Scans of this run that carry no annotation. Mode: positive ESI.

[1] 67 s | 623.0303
peak 146.1073 44
peak 207.9805 33
peak 229.1135 33
peak 261.1102 48
peak 307.9671 32
peak 341.2260 33
peak 359.2009 35
peak 370.9375 41
peak 380.0091 44
peak 384.9545 31
peak 457.9509 31
peak 540.0021 37
peak 593.8974 48
peak 623.0302 100

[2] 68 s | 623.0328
peak 191.0388 18
peak 205.0925 29
peak 302.0068 23
peak 328.2247 18
peak 342.1086 22
peak 351.9594 21
peak 403.1384 31
peak 413.9956 24
peak 426.0797 25
peak 455.9971 21
peak 477.9977 18
peak 484.8305 22
peak 540.9978 18
peak 623.0291 100

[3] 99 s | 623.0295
peak 148.1040 55
peak 171.0701 60
peak 188.0746 51
peak 205.0896 52
peak 221.2270 67
peak 249.0546 54
peak 331.9556 57
peak 373.0854 51
peak 378.9642 54
peak 393.8089 51
peak 413.9632 58
peak 415.9677 55
peak 455.9843 57
peak 539.9991 100

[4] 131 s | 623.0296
peak 177.0024 45
peak 257.2292 33
peak 347.2504 35
peak 349.1534 47
peak 352.0084 51
peak 372.9210 47
peak 406.7835 44
peak 446.9164 39
peak 478.0055 39
peak 478.9877 50
peak 534.8250 37
peak 540.0089 58
peak 570.9535 47
peak 623.0249 100

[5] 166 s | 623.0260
peak 112.0513 83
peak 135.0298 65
peak 222.9719 77
peak 272.9836 65
peak 308.9870 71
peak 327.9220 63
peak 394.0296 91
peak 409.8596 72
peak 414.6548 63
peak 415.9918 67
peak 437.2350 100
peak 455.2499 89
peak 470.2217 91
peak 522.3054 70

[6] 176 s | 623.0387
peak 77.9259 58
peak 136.0602 73
peak 249.1063 59
peak 368.9960 62
peak 389.0383 72
peak 413.9698 85
peak 432.0383 63
peak 478.0261 58
peak 489.0067 64
peak 503.4787 56
peak 504.1971 57
peak 510.0124 75
peak 541.0107 100
peak 623.0344 63

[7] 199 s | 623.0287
peak 112.0469 34
peak 152.0611 34
peak 296.1068 35
peak 312.8248 32
peak 332.0564 35
peak 343.1566 31
peak 378.9750 32
peak 392.1529 36
peak 393.9777 31
peak 456.2348 34
peak 477.9727 34
peak 493.2392 32
peak 565.2275 34
peak 623.0273 100

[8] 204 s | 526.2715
peak 126.0638 7
peak 155.0820 9
peak 171.0698 7
peak 173.0987 7
peak 189.0855 9
peak 197.1283 8
peak 204.0884 8
peak 245.1203 8
peak 282.1874 8
peak 286.1353 9
peak 287.1425 15
peak 342.1615 100
peak 343.1640 31
peak 383.6851 14

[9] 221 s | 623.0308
peak 128.0918 84
peak 197.1115 68
peak 215.1366 69
peak 226.1233 68
peak 235.1163 88
peak 306.9005 69
peak 330.0778 78
peak 384.6971 65
peak 387.9950 71
peak 430.2251 67
peak 476.0017 73
peak 504.2361 74
peak 540.0116 89
peak 559.0249 100

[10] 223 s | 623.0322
peak 127.0849 31
peak 213.1243 29
peak 223.1653 31
peak 231.1378 36
peak 233.1413 41
peak 241.1019 28
peak 247.1368 31
peak 300.8406 34
peak 343.1836 36
peak 415.9602 30
peak 540.0505 60
peak 558.0045 33
peak 580.2537 31
peak 623.0338 100

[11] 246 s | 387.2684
peak 110.0677 18
peak 114.0617 21
peak 129.0593 16
peak 131.1203 15
peak 132.1032 15
peak 143.1173 16
peak 161.0904 17
peak 175.1428 16
peak 205.1276 100
peak 206.1258 25
peak 213.1273 16
peak 232.0092 18
peak 236.1334 19
peak 293.1666 16

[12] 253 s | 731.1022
peak 184.0693 12
peak 229.1529 12
peak 261.0192 12
peak 355.0562 26
peak 356.0734 13
peak 377.0403 100
peak 377.1317 12
peak 378.0507 26
peak 378.1607 12
peak 379.0500 14
peak 454.9020 13
peak 558.9926 13
peak 611.9684 13
peak 674.8455 14

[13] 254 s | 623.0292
peak 216.0975 76
peak 267.1232 77
peak 338.2038 65
peak 355.0478 59
peak 356.0850 55
peak 377.0360 67
peak 378.0360 73
peak 429.0352 60
peak 495.1324 65
peak 540.0156 63
peak 547.9977 100
peak 610.9417 56
peak 613.2484 56
peak 623.0325 98

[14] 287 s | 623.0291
peak 212.0662 29
peak 233.1337 29
peak 235.1291 28
peak 247.0897 27
peak 255.1161 27
peak 268.9263 28
peak 306.9918 31
peak 349.0081 28
peak 355.9576 34
peak 415.2223 36
peak 437.1732 30
peak 477.9851 33
peak 561.8171 37
peak 623.0310 100

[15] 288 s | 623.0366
peak 129.1019 58
peak 169.1333 57
peak 170.0938 66
peak 173.0440 46
peak 260.1574 50
peak 309.2003 50
peak 346.2058 57
peak 366.8398 50
peak 419.0507 56
peak 454.1902 50
peak 491.2817 48
peak 504.2369 54
peak 540.9327 72
peak 623.0320 100

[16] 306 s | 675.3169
peak 104.1085 13
peak 164.9174 15
peak 175.1241 10
peak 261.1103 30
peak 300.1303 10
peak 311.8629 10
peak 338.1673 11
peak 365.1224 10
peak 380.0254 11
peak 385.8451 10
peak 437.1905 100
peak 438.1920 22
peak 500.2320 10
peak 608.8699 10

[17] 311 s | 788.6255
peak 122.9542 9
peak 165.0094 11
peak 167.0406 9
peak 184.0715 100
peak 185.0694 9
peak 437.1950 13
peak 477.1440 10
peak 515.5582 11
peak 574.1682 10
peak 577.1397 9
peak 584.1863 9
peak 661.1586 9
peak 728.7967 9
peak 758.8152 10

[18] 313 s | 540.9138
peak 152.9986 21
peak 200.9516 12
peak 210.0667 17
peak 352.9478 66
peak 353.9481 26
peak 354.9418 100
peak 355.9489 17
peak 379.0331 64
peak 380.0373 20
peak 381.0283 57
peak 382.0310 18
peak 444.9323 5
peak 538.9122 19
peak 540.9143 45

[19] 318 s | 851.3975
peak 186.0707 9
peak 191.1707 7
peak 252.1463 10
peak 289.1159 7
peak 341.3258 9
peak 367.2793 9
peak 437.1934 100
peak 438.1937 30
peak 439.1982 7
peak 487.1355 7
peak 501.6111 8
peak 652.9951 8
peak 706.6102 11
peak 776.7170 8

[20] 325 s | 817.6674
peak 184.0703 100
peak 185.0677 11
peak 241.0055 10
peak 309.2140 10
peak 369.1672 10
peak 386.1961 15
peak 409.1594 11
peak 423.1992 11
peak 437.1859 13
peak 438.2106 11
peak 523.8601 10
peak 551.3761 10
peak 675.6150 9
peak 724.7602 9

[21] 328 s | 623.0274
peak 199.0653 80
peak 282.2820 87
peak 290.0333 74
peak 303.2212 74
peak 324.2970 87
peak 337.0904 96
peak 338.1094 76
peak 352.9378 74
peak 395.0494 76
peak 427.3248 100
peak 438.1880 94
peak 453.1581 74
peak 540.0108 89
peak 598.0347 96

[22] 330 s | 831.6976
peak 123.0421 12
peak 184.0695 100
peak 185.0723 18
peak 217.0655 10
peak 300.1366 11
peak 303.1300 12
peak 319.2179 11
peak 321.1887 11
peak 437.1814 16
peak 501.3210 11
peak 518.7581 12
peak 520.1581 11
peak 738.9305 10
peak 757.7354 12

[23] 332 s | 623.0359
peak 249.1404 69
peak 250.1833 69
peak 309.2039 72
peak 337.1060 85
peak 341.1272 82
peak 352.1417 75
peak 412.2456 71
peak 437.1983 100
peak 457.0755 83
peak 481.0030 89
peak 498.9872 82
peak 521.1565 80
peak 528.2328 78
peak 589.5603 74

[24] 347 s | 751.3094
peak 157.0833 13
peak 159.1230 17
peak 184.0680 27
peak 313.1067 13
peak 335.2160 33
peak 337.1089 65
peak 338.1035 15
peak 413.3039 13
peak 437.1911 100
peak 438.1987 28
peak 464.8522 15
peak 476.7226 14
peak 532.1697 17
peak 632.6428 15

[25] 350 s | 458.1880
peak 121.1054 7
peak 135.0774 7
peak 154.9309 8
peak 163.0746 7
peak 179.1406 6
peak 303.2073 8
peak 311.9055 9
peak 319.1917 100
peak 320.1997 16
peak 335.1889 8
peak 337.2031 79
peak 338.2050 16
peak 339.2304 7
peak 355.2084 13

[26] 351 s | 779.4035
peak 141.0840 4
peak 303.2279 100
peak 304.2305 21
peak 314.8510 5
peak 321.2387 11
peak 322.2499 5
peak 339.2360 5
peak 365.1373 4
peak 389.0935 4
peak 420.1943 6
peak 437.1961 18
peak 583.4648 4
peak 602.4672 4
peak 715.2830 4

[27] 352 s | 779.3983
peak 142.9433 5
peak 303.2271 100
peak 304.2278 34
peak 305.2318 6
peak 351.2321 5
peak 365.1390 7
peak 366.1370 5
peak 419.1888 7
peak 420.2001 5
peak 437.1886 11
peak 439.2047 5
peak 589.5748 6
peak 601.4515 10
peak 634.8797 5

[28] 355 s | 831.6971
peak 145.9612 13
peak 184.0710 100
peak 185.0739 13
peak 205.0899 14
peak 274.1975 14
peak 436.1100 14
peak 437.1933 24
peak 472.1292 13
peak 475.1924 13
peak 488.0975 13
peak 552.1179 19
peak 596.7271 13
peak 602.1199 13
peak 734.4274 15

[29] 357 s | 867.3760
peak 221.0028 12
peak 240.9816 19
peak 335.9670 15
peak 389.1329 12
peak 437.1903 21
peak 438.2676 11
peak 438.7963 12
peak 452.9169 14
peak 453.1715 100
peak 454.1702 56
peak 456.1804 17
peak 500.1572 15
peak 523.4068 12
peak 627.0117 13

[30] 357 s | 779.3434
peak 126.0263 13
peak 184.0713 29
peak 221.1269 16
peak 279.1577 14
peak 339.1373 17
peak 361.2435 14
peak 365.1334 37
peak 437.1897 100
peak 437.2610 15
peak 438.1945 44
peak 538.3433 16
peak 543.1463 14
peak 626.7927 13
peak 663.0576 14

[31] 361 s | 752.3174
peak 119.0858 8
peak 145.0619 6
peak 149.0175 5
peak 227.1924 5
peak 337.0994 23
peak 338.1025 18
peak 355.7477 5
peak 366.1396 8
peak 425.1489 5
peak 437.1962 100
peak 438.1992 31
peak 439.2022 22
peak 453.1647 14
peak 566.8514 6

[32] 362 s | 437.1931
peak 108.0933 7
peak 119.0859 19
peak 160.1255 10
peak 163.0163 8
peak 166.0378 8
peak 166.1685 7
peak 173.1255 7
peak 216.8964 7
peak 251.9417 7
peak 303.1159 25
peak 304.1280 8
peak 337.1232 7
peak 337.2729 9
peak 437.1964 100

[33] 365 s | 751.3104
peak 168.0645 5
peak 177.1024 5
peak 184.0706 9
peak 197.1480 6
peak 335.1857 5
peak 337.0999 18
peak 337.1731 5
peak 338.1031 7
peak 341.0977 5
peak 437.1921 100
peak 438.1895 42
peak 439.2009 8
peak 441.2010 6
peak 648.1012 5

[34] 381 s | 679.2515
peak 105.1133 8
peak 177.1185 6
peak 184.0775 6
peak 185.0795 6
peak 243.0997 6
peak 269.2261 7
peak 335.2526 11
peak 337.1034 73
peak 338.1056 11
peak 365.1335 100
peak 366.1366 18
peak 367.1381 8
peak 367.1642 8
peak 437.1812 9

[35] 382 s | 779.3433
peak 133.0826 12
peak 163.0792 15
peak 169.1849 13
peak 173.0936 15
peak 303.1165 13
peak 341.2949 13
peak 363.2833 18
peak 365.1348 100
peak 365.2628 13
peak 367.2424 18
peak 437.1900 71
peak 438.1968 34
peak 477.4910 14
peak 479.2737 13

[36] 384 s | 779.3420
peak 132.0984 15
peak 184.0714 68
peak 313.2899 21
peak 339.2833 17
peak 339.3125 16
peak 365.1329 100
peak 366.1335 31
peak 366.2705 19
peak 367.1346 16
peak 378.8095 15
peak 437.1891 70
peak 438.1909 26
peak 455.1763 15
peak 520.3631 17

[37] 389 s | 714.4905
peak 93.0694 6
peak 104.1004 7
peak 184.0673 6
peak 188.1100 6
peak 211.1995 7
peak 282.2757 100
peak 283.2818 26
peak 300.2841 12
peak 301.2894 8
peak 419.1703 6
peak 437.1855 10
peak 437.2643 6
peak 438.1963 8
peak 474.2108 6

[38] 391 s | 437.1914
peak 98.9869 15
peak 121.1071 13
peak 175.8427 14
peak 184.0667 20
peak 185.0766 16
peak 216.9776 16
peak 266.2806 19
peak 303.1189 20
peak 330.0780 13
peak 337.2084 14
peak 339.2808 27
peak 355.1772 14
peak 373.1540 14
peak 437.1881 100

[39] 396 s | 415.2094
peak 95.0869 19
peak 104.1045 20
peak 107.0832 18
peak 109.1021 16
peak 119.0866 29
peak 122.0984 15
peak 133.0632 100
peak 136.9310 22
peak 184.0705 35
peak 240.1093 16
peak 244.8235 17
peak 247.1588 17
peak 314.2095 15
peak 345.9662 16

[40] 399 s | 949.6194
peak 104.1038 13
peak 184.0728 14
peak 317.1969 10
peak 318.2352 10
peak 321.2532 12
peak 482.3513 11
peak 496.3359 100
peak 496.4078 10
peak 497.3364 44
peak 498.2553 22
peak 498.3441 14
peak 498.4059 13
peak 518.3276 17
peak 757.2877 10

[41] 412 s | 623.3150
peak 178.1146 38
peak 184.0696 52
peak 242.2797 45
peak 263.2029 50
peak 283.0181 100
peak 284.0310 38
peak 341.3017 42
peak 365.1317 96
peak 461.2594 47
peak 483.3141 54
peak 483.3690 51
peak 504.3128 39
peak 605.3101 67
peak 606.3313 43

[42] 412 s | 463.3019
peak 136.9261 11
peak 139.1097 11
peak 149.0295 11
peak 181.1279 14
peak 261.1524 12
peak 292.0200 11
peak 293.2953 12
peak 296.9461 13
peak 301.1712 13
peak 309.1759 11
peak 325.0234 12
peak 341.3221 11
peak 365.1412 11
peak 463.3010 100

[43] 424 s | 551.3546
peak 110.0727 13
peak 119.0845 13
peak 149.1243 12
peak 169.0326 14
peak 184.0705 45
peak 207.9957 15
peak 261.1462 13
peak 263.1579 14
peak 270.3083 14
peak 379.7853 14
peak 443.3256 14
peak 462.2717 14
peak 549.3390 12
peak 551.3489 100

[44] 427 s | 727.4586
peak 125.1259 15
peak 149.0222 18
peak 184.0731 59
peak 247.2070 19
peak 318.2315 16
peak 333.2533 15
peak 335.1359 17
peak 392.2793 15
peak 393.1223 19
peak 413.3078 15
peak 447.3776 18
peak 483.9504 17
peak 666.4590 26
peak 727.4614 100

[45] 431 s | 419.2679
peak 98.9847 13
peak 109.1024 15
peak 112.0471 13
peak 133.0857 13
peak 149.0238 35
peak 169.1659 16
peak 184.0746 19
peak 205.1180 13
peak 209.1521 19
peak 213.9489 13
peak 231.0558 13
peak 278.2145 14
peak 333.1576 16
peak 419.2740 100

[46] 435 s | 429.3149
peak 104.1186 5
peak 112.9875 6
peak 123.1261 6
peak 137.0633 7
peak 139.0252 6
peak 156.1367 7
peak 157.1398 6
peak 174.1469 8
peak 184.0663 8
peak 297.2698 16
peak 309.1653 6
peak 324.3156 10
peak 365.2931 5
peak 429.3182 100

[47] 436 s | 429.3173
peak 103.1212 4
peak 109.1000 5
peak 156.1413 6
peak 165.1603 4
peak 174.1458 6
peak 175.1585 5
peak 184.0706 11
peak 232.1090 5
peak 292.2107 4
peak 309.2734 5
peak 311.2874 6
peak 337.1930 8
peak 412.3636 4
peak 429.3171 100

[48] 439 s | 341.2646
peak 109.1026 33
peak 117.0713 57
peak 131.0838 38
peak 133.1005 100
peak 143.0833 25
peak 159.1147 69
peak 173.1300 95
peak 174.1293 23
peak 185.1279 21
peak 186.1490 19
peak 223.1490 23
peak 282.2749 24
peak 283.2559 42
peak 341.2669 27

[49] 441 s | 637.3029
peak 184.0723 48
peak 250.1432 10
peak 335.2531 9
peak 337.0227 10
peak 393.0875 22
peak 393.3956 10
peak 434.3147 10
peak 497.3793 13
peak 525.1749 20
peak 525.2597 10
peak 581.2401 100
peak 582.2514 21
peak 583.2406 24
peak 637.3079 11

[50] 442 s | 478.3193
peak 109.1062 13
peak 129.0547 15
peak 146.0550 11
peak 192.9480 11
peak 219.0506 11
peak 301.2545 15
peak 303.1968 11
peak 344.2746 11
peak 360.2316 12
peak 410.1423 12
peak 416.2158 11
peak 463.3507 11
peak 476.4400 14
peak 478.3199 100

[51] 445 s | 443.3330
peak 107.0829 11
peak 112.1138 11
peak 119.0512 12
peak 119.0816 11
peak 123.0789 15
peak 123.1219 11
peak 210.0880 11
peak 252.1530 11
peak 257.0984 10
peak 318.2253 11
peak 337.1973 10
peak 390.7934 11
peak 400.3578 10
peak 443.3322 100

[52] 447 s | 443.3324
peak 111.0750 15
peak 112.1124 15
peak 162.9474 24
peak 174.0471 14
peak 184.0668 14
peak 203.0139 16
peak 207.0903 16
peak 245.1653 18
peak 286.3206 17
peak 330.2014 18
peak 343.2075 15
peak 368.3470 14
peak 372.3180 15
peak 443.3373 100

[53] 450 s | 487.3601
peak 102.0841 14
peak 158.9751 15
peak 171.0181 17
peak 173.1304 14
peak 179.0658 15
peak 184.0667 26
peak 199.0060 14
peak 222.0113 14
peak 229.0809 13
peak 239.0624 17
peak 445.2807 14
peak 468.3565 15
peak 485.3514 14
peak 487.3604 100

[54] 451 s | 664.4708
peak 184.0684 100
peak 264.2656 72
peak 282.3050 53
peak 327.3754 48
peak 337.1040 48
peak 350.1738 58
peak 363.2219 56
peak 502.4942 72
peak 520.6082 52
peak 521.5294 54
peak 570.9718 48
peak 591.2663 48
peak 662.3875 49
peak 664.4625 98

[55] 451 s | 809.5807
peak 168.0906 7
peak 184.0714 100
peak 185.0763 10
peak 186.0738 13
peak 199.0732 7
peak 208.0011 6
peak 270.3181 6
peak 350.2720 7
peak 551.5010 20
peak 586.3749 7
peak 592.4802 7
peak 749.4828 7
peak 750.5499 7
peak 806.5881 7

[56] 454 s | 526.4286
peak 90.0600 14
peak 110.1088 14
peak 131.0764 14
peak 133.0838 100
peak 177.1085 28
peak 184.0704 47
peak 199.0222 15
peak 256.2659 14
peak 271.3160 22
peak 297.2536 13
peak 327.2015 29
peak 341.3027 17
peak 355.2066 14
peak 404.8033 14

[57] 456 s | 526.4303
peak 110.0633 10
peak 117.0918 10
peak 121.0702 10
peak 133.0854 100
peak 155.0594 9
peak 177.1114 56
peak 178.1492 11
peak 184.0699 40
peak 223.1027 9
peak 239.1700 9
peak 258.2892 20
peak 270.3220 15
peak 327.2031 23
peak 341.3038 11

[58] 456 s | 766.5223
peak 164.9174 10
peak 184.0717 100
peak 185.0738 15
peak 277.2078 19
peak 455.3033 11
peak 467.3777 29
peak 468.3651 15
peak 507.4070 21
peak 571.4562 10
peak 589.4810 25
peak 590.4907 11
peak 607.4924 25
peak 608.3967 12
peak 763.6060 15

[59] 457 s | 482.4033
peak 130.1057 16
peak 133.0846 100
peak 174.1374 15
peak 177.1105 29
peak 181.0946 16
peak 283.1729 23
peak 290.2015 15
peak 337.2716 12
peak 341.2958 23
peak 343.3262 15
peak 353.2259 12
peak 356.2270 12
peak 465.2332 17
peak 465.3424 16

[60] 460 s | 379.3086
peak 109.0997 14
peak 112.0491 9
peak 125.0014 9
peak 133.0986 10
peak 182.0778 12
peak 183.0888 9
peak 184.0698 32
peak 185.0796 9
peak 195.1170 15
peak 263.1253 9
peak 269.0498 9
peak 321.2352 11
peak 377.3850 9
peak 379.3077 100

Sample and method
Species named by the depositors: Homo sapiens
Acquired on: maXis
Dose: pH 6.5
Data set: WinCF pH Experiment Dec 2015
